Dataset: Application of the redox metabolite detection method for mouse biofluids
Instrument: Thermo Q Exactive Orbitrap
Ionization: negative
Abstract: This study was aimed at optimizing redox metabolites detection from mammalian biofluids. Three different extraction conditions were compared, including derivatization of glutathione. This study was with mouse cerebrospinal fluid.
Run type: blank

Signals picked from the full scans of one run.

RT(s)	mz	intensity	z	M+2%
578	238.130	3.2e4	-	-
579	133.946	2.3e5	-	-
579	188.941	2.1e5	-	-
579	112.986	1.8e5	-	-
579	115.041	1.4e5	-	-
579	140.980	1.4e5	-	-
579	204.915	9.5e4	-	-
580	122.968	1.5e5	-	-
582	93.035	2.7e5	-	-
582	101.062	1.8e5	-	-
582	206.952	1.4e5	-	-
582	96.978	7.5e4	-	-
582	244.909	6.4e4	-	-
582	184.970	5.9e4	-	-
582	140.967	5.1e4	-	-
582	213.145	3.5e4	-	-
582	221.120	3.0e4	-	-
583	89.025	2.3e5	-	-
583	94.994	3.6e4	-	-
583	149.011	3.4e4	-	-
585	166.056	2.4e5	-	-
585	90.972	1.9e5	-	-
585	248.976	3.0e4	-	-
586	395.973	4.8e4	-	-
586	114.937	1.4e5	-	-
586	137.968	7.2e4	-	-
586	109.042	3.8e4	-	-
586	223.138	3.3e4	-	-
586	127.041	3.0e4	-	-
587	228.934	2.3e5	-	-
588	222.917	1.6e5	-	-
588	80.966	9.9e4	-	-
588	180.960	8.8e4	-	-
588	118.042	6.2e4	-	-
592	185.120	1.5e5	-	-
592	264.171	1.3e5	-	-
592	250.156	6.8e4	-	-
592	116.961	4.7e4	-	-
594	147.032	1.2e5	-	-
594	145.054	6.6e4	-	-
